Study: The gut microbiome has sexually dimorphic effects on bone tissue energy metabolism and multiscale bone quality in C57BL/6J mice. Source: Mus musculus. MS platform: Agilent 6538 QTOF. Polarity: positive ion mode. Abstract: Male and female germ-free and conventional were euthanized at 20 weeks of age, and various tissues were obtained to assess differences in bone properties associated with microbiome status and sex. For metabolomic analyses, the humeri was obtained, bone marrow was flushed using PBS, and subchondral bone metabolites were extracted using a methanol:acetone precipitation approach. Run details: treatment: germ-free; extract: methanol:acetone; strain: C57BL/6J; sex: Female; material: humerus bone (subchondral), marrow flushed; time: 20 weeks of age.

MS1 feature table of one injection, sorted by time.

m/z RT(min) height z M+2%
128.948 12.53 1.3e3 - -
137.106 12.56 3.3e3 - -
111.940 12.58 2.1e3 - -
250.174 12.58 9.6e2 - -
143.995 12.62 2.9e3 - -
262.918 12.62 1.8e3 - -
110.071 12.62 1.5e3 - -
265.881 12.62 1.0e3 - -
221.874 12.62 9.5e2 - -
132.063 12.67 1.5e3 - -
175.118 12.67 1.3e3 - -
125.960 12.67 9.9e2 - -
124.012 12.67 9.0e2 - -
217.097 12.69 5.1e3 - -
126.957 12.69 2.3e3 - -
175.915 12.69 1.1e3 - -
124.160 12.69 9.2e2 - -
158.959 12.71 1.7e3 - -
215.119 12.71 1.1e3 - -
123.154 12.71 9.4e2 - -
256.902 12.71 9.1e2 - -
137.102 12.74 2.8e3 - -
114.951 12.74 2.3e3 - -
140.915 12.74 1.3e3 - -
124.163 12.76 8.1e2 - -
137.106 12.83 3.2e3 - -
214.136 12.83 1.3e3 - -
285.271 12.85 2.1e3 - -
200.852 12.85 1.5e3 - -
126.957 12.90 2.1e3 - -
259.108 12.90 1.2e3 - -
102.053 12.90 9.8e2 - -
102.937 12.90 9.4e2 - -
124.152 12.92 2.0e3 - -
174.148 12.92 1.9e3 - -
193.972 12.92 9.5e2 - -
381.291 12.94 1.2e3 - -
141.957 12.96 1.9e3 - -
162.123 12.96 1.6e3 - -
132.899 12.96 1.3e3 - -
294.896 12.99 1.3e3 - -
217.097 13.01 4.3e3 - -
220.932 13.01 1.8e3 - -
132.063 13.03 1.4e3 - -
267.113 13.03 9.8e2 - -
126.089 13.03 7.7e2 - -
174.143 13.06 2.3e3 - -
139.104 13.06 1.4e3 - -
217.103 13.08 4.5e3 - -
256.902 13.08 1.1e3 - -
161.101 13.08 1.1e3 - -
200.852 13.10 9.8e2 - -
245.095 13.12 1.8e3 - -
126.997 13.12 1.3e3 - -
297.164 13.12 1.1e3 - -
1521.955 13.12 9.4e2 - -
250.174 13.12 8.9e2 - -
262.918 13.15 1.5e3 - -
215.119 13.15 9.8e2 - -
126.961 13.17 1.8e3 - -
353.263 13.19 1.8e3 - -
213.886 13.21 9.9e2 - -
148.906 13.24 1.4e3 - -
140.915 13.24 9.5e2 - -
114.951 13.26 2.2e3 - -
110.056 13.26 9.3e2 - -
285.276 13.30 1.6e3 - -
204.884 13.30 1.1e3 - -
301.134 13.33 1.6e3 - -
215.083 13.33 1.5e3 - -
126.089 13.33 1.3e3 - -
113.939 13.33 1.1e3 - -
217.097 13.35 4.2e3 - -
114.955 13.35 1.5e3 - -
160.176 13.35 1.4e3 - -
173.076 13.35 9.8e2 - -
109.987 13.35 8.9e2 - -
130.155 13.37 1.4e3 - -
134.891 13.37 1.2e3 - -
174.874 13.37 1.0e3 - -
128.948 13.40 1.4e3 - -
148.110 13.42 1.5e3 - -
132.099 13.42 1.0e3 - -
110.067 13.44 2.0e3 - -
214.136 13.44 1.5e3 - -
162.123 13.46 1.5e3 - -
265.881 13.46 9.4e2 - -
105.940 13.49 1.5e3 - -
243.936 13.49 1.4e3 - -
213.886 13.51 1.5e3 - -
212.140 13.51 1.4e3 - -
256.902 13.51 1.4e3 - -
141.957 13.58 2.3e3 - -
220.927 13.58 1.3e3 - -
102.127 13.60 1.6e3 - -
193.991 13.60 1.2e3 - -
126.957 13.65 2.0e3 - -
109.099 13.65 7.9e2 - -
285.276 13.69 1.5e3 - -
138.994 13.69 1.3e3 - -
319.219 13.69 7.7e2 - -
244.915 13.71 2.4e3 - -
301.134 13.71 1.6e3 - -
158.946 13.71 1.2e3 - -
285.271 13.74 2.3e3 - -
226.901 13.74 1.2e3 - -
134.940 13.74 9.4e2 - -
114.088 13.76 1.7e3 - -
141.953 13.78 2.5e3 - -
197.910 13.78 1.2e3 - -
139.100 13.78 1.2e3 - -
204.884 13.80 1.3e3 - -
425.210 13.80 1.3e3 - -
102.937 13.80 1.0e3 - -
198.909 13.83 1.3e3 - -
297.164 13.83 1.1e3 - -
137.106 13.85 3.1e3 - -
148.110 13.85 1.9e3 - -
239.234 13.85 1.1e3 - -
109.987 13.85 9.4e2 - -
217.097 13.87 5.1e3 - -
124.963 13.87 3.9e3 - -
164.925 13.87 1.7e3 - -
102.123 13.87 1.5e3 - -
215.119 13.87 1.1e3 - -
125.960 13.87 1.0e3 - -
126.089 13.87 1.0e3 - -
114.951 13.92 1.6e3 - -
123.154 13.92 7.1e2 - -
220.932 13.94 1.2e3 - -
381.291 13.94 1.1e3 - -
276.881 13.94 8.1e2 - -
158.972 13.96 1.6e3 - -
148.906 13.96 1.3e3 - -
116.973 13.96 1.2e3 - -
118.907 13.99 2.0e3 - -
123.135 13.99 1.4e3 - -
258.247 13.99 8.1e2 - -
105.940 14.01 1.4e3 - -
124.152 14.03 1.4e3 - -
121.086 14.03 1.3e3 - -
134.940 14.03 1.2e3 - -
285.276 14.10 1.8e3 - -
126.997 14.12 1.6e3 - -
158.972 14.12 1.4e3 - -
116.928 14.14 1.1e3 - -
120.968 14.17 2.7e3 - -
114.955 14.17 2.2e3 - -
220.932 14.17 1.9e3 - -
381.291 14.17 1.2e3 - -
113.939 14.17 1.1e3 - -
295.188 14.19 1.2e3 - -
221.874 14.19 1.1e3 - -
217.097 14.21 4.3e3 - -
244.915 14.24 2.1e3 - -
214.136 14.24 1.4e3 - -
142.945 14.24 1.3e3 - -
137.000 14.26 1.7e3 - -
115.975 14.26 1.5e3 - -
148.110 14.26 1.4e3 - -
132.099 14.26 1.1e3 - -
121.086 14.26 1.1e3 - -
285.271 14.28 2.1e3 - -
111.940 14.28 1.8e3 - -
166.128 14.28 1.3e3 - -
217.103 14.30 4.2e3 - -
102.123 14.30 1.2e3 - -
162.123 14.30 1.0e3 - -
120.964 14.33 3.6e3 - -
137.106 14.33 2.9e3 - -
305.148 14.33 1.9e3 - -
243.936 14.33 1.3e3 - -
126.062 14.33 1.1e3 - -
305.154 14.35 1.7e3 - -
139.002 14.35 1.1e3 - -
285.276 14.37 2.2e3 - -
124.152 14.39 1.3e3 - -
276.886 14.39 7.8e2 - -
133.924 14.42 1.6e3 - -
139.104 14.42 1.4e3 - -
137.102 14.44 3.1e3 - -
324.886 14.44 9.2e2 - -
297.164 14.46 1.4e3 - -
349.176 14.46 9.4e2 - -
117.931 14.46 9.1e2 - -
226.901 14.49 1.6e3 - -
215.083 14.53 1.7e3 - -
100.939 14.53 1.3e3 - -
239.234 14.53 9.6e2 - -
118.907 14.55 1.3e3 - -
158.066 14.55 9.6e2 - -
116.928 14.58 1.6e3 - -
425.210 14.58 1.2e3 - -
243.936 14.60 1.1e3 - -
176.926 14.60 9.9e2 - -
381.291 14.62 1.4e3 - -
193.991 14.62 1.2e3 - -
126.961 14.64 1.6e3 - -
161.981 14.64 1.1e3 - -
137.106 14.67 2.5e3 - -
114.914 14.67 1.8e3 - -
102.053 14.67 1.6e3 - -
100.074 14.69 1.5e3 - -
250.174 14.69 9.1e2 - -
102.007 14.69 7.6e2 - -
111.940 14.71 1.4e3 - -
160.176 14.71 1.3e3 - -
109.987 14.74 8.4e2 - -
158.959 14.78 1.5e3 - -
1559.908 14.80 1.2e3 - -
114.088 14.80 1.2e3 - -
226.173 14.80 9.4e2 - -
217.097 14.83 4.2e3 - -
114.955 14.83 1.6e3 - -
110.056 14.83 8.8e2 - -
305.148 14.85 1.2e3 - -
201.883 14.85 1.2e3 - -
226.901 14.87 1.6e3 - -
267.113 14.87 1.4e3 - -
132.099 14.87 1.1e3 - -
102.127 14.92 1.5e3 - -
285.276 14.96 2.3e3 - -
162.916 14.96 1.6e3 - -
193.991 14.96 1.0e3 - -
148.110 15.03 1.2e3 - -
301.134 15.05 1.5e3 - -
139.100 15.05 9.2e2 - -
158.074 15.05 7.1e2 - -
161.977 15.08 1.2e3 - -
108.077 15.10 2.3e3 - -
220.932 15.10 1.6e3 - -
111.940 15.10 1.1e3 - -
295.188 15.10 9.1e2 - -
291.187 15.12 9.6e2 - -
262.918 15.14 1.4e3 - -
123.007 15.14 1.0e3 - -
164.992 15.14 1.0e3 - -
152.115 15.17 2.0e3 - -
198.909 15.17 1.7e3 - -
142.945 15.17 1.1e3 - -
130.155 15.17 9.7e2 - -
176.926 15.17 9.7e2 - -
267.113 15.17 6.8e2 - -
168.946 15.19 1.5e3 - -
214.136 15.21 1.3e3 - -
126.965 15.23 1.6e3 - -
128.948 15.23 1.2e3 - -
425.210 15.23 1.1e3 - -
120.964 15.26 2.5e3 - -
126.997 15.26 1.4e3 - -
166.128 15.28 1.6e3 - -
114.914 15.28 1.4e3 - -
259.108 15.28 7.9e2 - -
175.915 15.28 7.0e2 - -
143.995 15.30 2.2e3 - -
162.916 15.30 1.1e3 - -
173.076 15.30 1.0e3 - -
353.263 15.33 2.3e3 - -
110.956 15.35 9.2e2 - -
141.953 15.37 2.2e3 - -
116.928 15.37 1.5e3 - -
132.899 15.37 1.3e3 - -
289.119 15.37 8.6e2 - -
231.900 15.39 1.9e3 - -
126.961 15.39 1.5e3 - -
168.951 15.39 1.3e3 - -
342.231 15.42 9.2e2 - -
220.875 15.42 8.0e2 - -
220.932 15.44 2.0e3 - -
305.154 15.46 2.0e3 - -
353.256 15.46 1.7e3 - -
111.940 15.46 1.2e3 - -
270.912 15.48 1.2e3 - -
102.937 15.48 1.0e3 - -
222.895 15.48 7.6e2 - -
168.933 15.51 2.9e3 - -
128.948 15.51 1.4e3 - -
134.940 15.51 9.6e2 - -
285.271 15.53 2.0e3 - -
112.046 15.53 8.5e2 - -
124.986 15.53 8.3e2 - -
162.916 15.55 1.0e3 - -
120.949 15.60 9.8e2 - -
297.158 15.60 8.3e2 - -
305.239 15.62 1.1e3 - -
195.909 15.64 1.2e3 - -
109.987 15.64 1.0e3 - -
100.956 15.67 4.6e3 - -
245.095 15.67 2.0e3 - -
214.136 15.67 1.1e3 - -
130.155 15.69 1.2e3 - -
100.074 15.71 1.4e3 - -
138.097 15.76 6.1e3 - -
217.103 15.76 3.1e3 - -
305.148 15.76 1.6e3 - -
166.128 15.76 1.5e3 - -
160.176 15.78 1.6e3 - -
297.164 15.78 1.3e3 - -
262.918 15.78 9.6e2 - -
231.905 15.80 2.1e3 - -
193.991 15.80 1.4e3 - -
226.901 15.85 1.7e3 - -
158.972 15.87 1.7e3 - -
114.951 15.87 1.6e3 - -
168.951 15.87 1.2e3 - -
258.247 15.87 9.5e2 - -
141.953 15.89 2.3e3 - -
285.271 15.89 1.9e3 - -
305.154 15.89 1.1e3 - -
300.910 15.92 1.1e3 - -
250.174 15.92 1.0e3 - -
288.918 15.94 1.4e3 - -
226.948 15.96 2.7e3 - -
161.977 15.96 1.4e3 - -
148.906 15.96 7.8e2 - -
217.103 15.98 4.3e3 - -
102.937 15.98 2.0e3 - -
100.939 15.98 1.7e3 - -
291.187 15.98 1.1e3 - -
282.897 15.98 9.1e2 - -
200.906 15.98 8.9e2 - -
220.932 16.01 1.5e3 - -
164.925 16.01 1.2e3 - -
425.210 16.01 1.1e3 - -
174.143 16.05 2.9e3 - -
137.102 16.05 1.6e3 - -
139.104 16.05 1.2e3 - -
1521.953 16.05 1.1e3 - -
193.972 16.05 9.4e2 - -
162.123 16.05 8.8e2 - -
138.097 16.07 6.5e3 - -
149.021 16.07 8.5e2 - -
114.955 16.10 1.5e3 - -
137.000 16.12 3.0e3 - -
111.940 16.12 1.2e3 - -
347.125 16.12 1.1e3 - -
162.916 16.12 1.1e3 - -
134.093 16.12 1.1e3 - -
160.176 16.12 1.0e3 - -
205.905 16.14 1.7e3 - -
134.940 16.14 1.1e3 - -
156.957 16.14 1.0e3 - -
245.111 16.14 1.0e3 - -
126.961 16.19 1.4e3 - -
114.914 16.19 1.3e3 - -
124.152 16.19 8.6e2 - -
130.155 16.21 1.5e3 - -
132.099 16.21 1.2e3 - -
320.893 16.21 9.0e2 - -
137.106 16.23 2.5e3 - -
142.945 16.26 2.3e3 - -
141.953 16.26 1.8e3 - -
243.936 16.28 1.6e3 - -
139.002 16.28 1.5e3 - -
126.062 16.28 1.4e3 - -
149.042 16.28 1.1e3 - -
166.128 16.30 1.1e3 - -
102.127 16.30 1.1e3 - -
114.955 16.32 1.8e3 - -
128.948 16.32 1.3e3 - -
110.056 16.32 9.5e2 - -
148.110 16.35 1.4e3 - -
111.943 16.35 1.4e3 - -
138.961 16.35 9.2e2 - -
141.957 16.37 2.5e3 - -
162.916 16.39 1.5e3 - -
195.909 16.39 1.3e3 - -
295.188 16.39 1.2e3 - -
324.886 16.39 8.1e2 - -
267.113 16.41 1.0e3 - -
305.154 16.44 1.6e3 - -
218.915 16.46 1.3e3 - -
276.886 16.46 1.0e3 - -
158.972 16.48 2.0e3 - -
102.123 16.48 1.3e3 - -
148.906 16.48 1.2e3 - -
193.972 16.48 9.0e2 - -
245.095 16.51 1.6e3 - -
184.883 16.53 1.6e3 - -
132.899 16.53 9.7e2 - -
164.925 16.55 1.3e3 - -
102.127 16.55 1.3e3 - -
141.957 16.57 2.2e3 - -
285.271 16.57 1.8e3 - -
120.078 16.57 1.7e3 - -
120.968 16.60 3.3e3 - -
118.907 16.60 1.9e3 - -
305.148 16.60 1.7e3 - -
266.954 16.60 1.1e3 - -
143.991 16.64 1.3e3 - -
111.940 16.66 1.5e3 - -
262.918 16.66 7.8e2 - -
285.276 16.69 2.1e3 - -
105.940 16.69 1.7e3 - -
133.004 16.69 1.1e3 - -
148.110 16.69 9.5e2 - -
214.136 16.71 1.1e3 - -
342.231 16.71 9.0e2 - -
420.832 16.73 1.0e3 - -
168.951 16.76 1.7e3 - -
